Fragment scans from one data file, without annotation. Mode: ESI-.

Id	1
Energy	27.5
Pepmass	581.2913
     Ion m/z    Abundance
     61.9870          100
    279.2327           28
    280.2360           24
    281.2392           17
    507.3179            9
     59.0125            7
     78.9577            7
    506.3157            6
    282.2419            6

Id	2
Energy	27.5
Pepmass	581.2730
     Ion m/z    Abundance
     96.9588          100
     59.0124           68
    173.0446           53
    309.2072           34
     78.9578           29
    447.1332           29
    191.0555           25
    376.7672           19
    452.9889           19
    448.1258           19
    306.6662           16
    216.2471           16

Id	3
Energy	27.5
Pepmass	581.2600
     Ion m/z    Abundance
    155.1068          100
    199.0968           90
    361.1499           28
    301.1291           25
    241.1076           20
    175.1118           20
    137.0961           19
    581.2603           14
    173.0447           13
    191.0553           11
     59.0125            9
    101.0231            8
     87.0439            8
     93.0334            8

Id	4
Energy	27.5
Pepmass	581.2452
     Ion m/z    Abundance
     59.0125          100
    101.0233           80
    191.0555           70
     73.0282           47
     71.0125           42
    173.0449           41
     93.0333           23
    161.0450           21
    113.0235           17
     83.0125           16
     85.0282           15
    345.1706           15
    137.0238           14
     87.0075           12

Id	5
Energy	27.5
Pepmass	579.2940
     Ion m/z    Abundance
     78.9578          100
    173.0446           26
    178.0263           24
    275.0926           19
    171.0056           17
     93.0333           17
    152.9951           14
    134.0361           12
    133.0285           10
    135.0442            9
    191.0554            9
     96.9687            8
    177.0182            7
     59.0125            6

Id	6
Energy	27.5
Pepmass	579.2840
     Ion m/z    Abundance
    579.2841          100
     80.9639           77
     96.9589           19
     94.9796           17
    225.0069           17
     79.9561           13
    164.9854           13
     71.0125            7
    148.9904            7
     78.9846            5
    152.9850            5
    134.9748            5
    122.9747            4
     85.0282            3

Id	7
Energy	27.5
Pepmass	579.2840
     Ion m/z    Abundance
    579.2841          100
     80.9639           77
    225.0069           22
     94.9796           18
    164.9855           14
     79.9560           10
     71.0125            8
    152.9854            7
    148.9905            7
     78.9846            7
    122.9747            5
    279.2321            5
    125.0231            4
    134.9746            4

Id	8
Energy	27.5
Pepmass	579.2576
     Ion m/z    Abundance
    275.0926          100
    178.0264           77
    173.0448           54
    134.0365           47
    133.0284           45
    177.0186           36
     93.0334           35
    191.0553           28
    231.1022           26
    135.0444           21
     59.0125           20
    137.0237           18
     71.0126           16
    111.0442           13

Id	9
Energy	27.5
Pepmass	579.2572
     Ion m/z    Abundance
    173.0446          100
     93.0334           77
    449.1457           40
    191.0553           30
    135.0441           20
     87.0077           17
     59.0125           17
     71.0126           16
     67.0176           14
    361.1103           13
    133.0284           10
    134.0367           10
    178.0261            9
     78.9577            9

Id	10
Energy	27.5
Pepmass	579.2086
     Ion m/z    Abundance
    284.0325          100
     59.0125           98
    162.0313           79
    255.0296           67
    177.0549           66
     73.0282           59
    101.0232           53
     71.0125           49
    285.0395           44
    179.0706           42
    146.0364           41
    227.0343           36
    164.0471           24
    339.1238           21

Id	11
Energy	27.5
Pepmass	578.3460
     Ion m/z    Abundance
    279.2326          100
    504.3092           59
     59.0125           26
     78.9577           24
     80.9639           17
    280.2361           10
    505.3129            9
    224.0688            8
    225.0072            5

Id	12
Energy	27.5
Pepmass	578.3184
     Ion m/z    Abundance
     59.0125          100
    474.3071           65
    191.0553           51
     61.9870           37
     71.0125           36
    173.0448           31
     85.0282           22
    101.0232           22
    123.0440           18
    578.3233           18
     93.0334           17
     87.0076           16
    242.0211           15
     73.0282           15

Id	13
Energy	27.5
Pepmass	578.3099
     Ion m/z    Abundance
     78.9577          100
    578.3097           52
    171.0055           19
    152.9949           15
     96.9684            8
    173.0447            5

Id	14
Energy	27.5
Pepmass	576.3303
     Ion m/z    Abundance
    277.2171          100
    502.2939           30
     59.0125           22
     80.9639           11
    278.2204           10
     78.9577            7
    503.2965            4

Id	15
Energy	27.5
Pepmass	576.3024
     Ion m/z    Abundance
     61.9870          100
    278.2209            5

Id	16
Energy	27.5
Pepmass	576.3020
     Ion m/z    Abundance
     61.9870          100
    278.2205           10
    279.2235            5
    277.2170            5

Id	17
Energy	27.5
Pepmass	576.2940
     Ion m/z    Abundance
     78.9578          100
    576.2939           52
    171.0056           21
    152.9949           17
    191.0554           15
    173.0448           14
     93.0333           11
     96.9684           10

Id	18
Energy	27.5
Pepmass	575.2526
     Ion m/z    Abundance
    575.2525          100
     80.9639           73
    225.0067           17
     94.9796           17
    164.9854           12
     79.9560           10
     71.0125            8
    152.9852            8
     78.9846            7
    122.9745            6
    148.9905            6
    134.9746            4
     85.0283            3
    106.9797            3

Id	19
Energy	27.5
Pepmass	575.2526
     Ion m/z    Abundance
    575.2529          100
     80.9639           86
     94.9796           19
    225.0069           17
    164.9855           13
     79.9560           12
     71.0125           10
    152.9853            9
     78.9846            8
    122.9746            7
    148.9901            7
    134.9746            6
    125.0232            4
    106.9797            4

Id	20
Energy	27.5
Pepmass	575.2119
     Ion m/z    Abundance
    575.2110          100
    209.1177           89
    152.9949           52
     78.9577           50
     59.0125           31
    241.0116           20
     71.0125           20
     89.0232           14
    101.0232           14
    227.1284           13
    113.0234            9
     96.9683            9
    543.1848            8
     96.9589            7

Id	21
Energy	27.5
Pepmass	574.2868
     Ion m/z    Abundance
     61.9870          100

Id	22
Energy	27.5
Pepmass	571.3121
     Ion m/z    Abundance
    209.1176          100
     59.0125           54
    227.1286           11
    171.1020            9
    210.1209            9
     61.9870            7
     71.0124            6
     83.0491            6
     96.9587            4

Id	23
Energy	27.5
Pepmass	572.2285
     Ion m/z    Abundance
     96.9589          100
     78.9577           26
    277.2171           16
    572.2308            9
    196.0372            8
    474.2626            5

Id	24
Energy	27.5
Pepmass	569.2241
     Ion m/z    Abundance
    181.0498          100
    569.2234           95
    137.0598           48
     59.0125           41
    225.1128           16
    183.1019           15
    109.0284           12
    243.1235           11
    121.0284           11
     83.0126           10
    135.0441           10
    387.1661           10
     73.0282           10
    119.0491            9

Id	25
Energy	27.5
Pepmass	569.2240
     Ion m/z    Abundance
    137.0234          100
     93.0333           92
    569.2235           54
     59.0125           32
    181.0498           22
    227.1285           17
    163.0392           12
    119.0491           10
    135.0444           10
    287.1500            9
     73.0282            9
     83.0125            8
    431.1932            8
    101.0232            7

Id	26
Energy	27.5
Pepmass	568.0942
     Ion m/z    Abundance
    505.0989          100
    300.0273           86
    271.0246           56
    301.0345           26
    255.0300           26
     61.9870           17
    506.1010           12
     59.0125           11
    524.2031            8
    151.0034            8
    243.0294            8
    178.9984            6
    505.1732            5
     71.0126            5

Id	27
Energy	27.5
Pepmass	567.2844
     Ion m/z    Abundance
    567.2842          100
     80.9639           75
    225.0070           18
     94.9796           15
    164.9854           13
     79.9559           10
     71.0126            8
    152.9850            8
    122.9746            7
    148.9902            7
     78.9577            5
     78.9848            5
    134.9747            5
    243.0178            4

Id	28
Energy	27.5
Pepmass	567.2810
     Ion m/z    Abundance
    567.2809          100
    155.1068           77
    199.0968           19
    137.0962           15
     59.0125            7
    205.1227            6
     71.0125            5
    241.1080            5
    135.0804            4
    153.0912            4
     73.0283            4
    156.1101            4
    181.0863            4
     87.0439            3

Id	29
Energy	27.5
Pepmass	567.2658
     Ion m/z    Abundance
    567.2665          100
     59.0125           83
    227.1283           24
     71.0125           19
    101.0232           14
     89.0231           12
     73.0282           10
    135.0652            9
     85.0282            9
     96.9589            8
    549.2544            8
    113.0232            8
    297.1191            7
    119.0338            5

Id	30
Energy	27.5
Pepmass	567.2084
     Ion m/z    Abundance
    135.0442          100
    179.0342           72
    567.2048           12
     59.0125           11
    387.1663            8
    183.1021            5
    243.1235            5
    225.1127            4
    506.3417            4

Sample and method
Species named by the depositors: Vachellia farnesiana
Instrument: Q Exactive
Study: Reference metabolome of Vachellia farnesiana, several tissues, redundant spectra removed
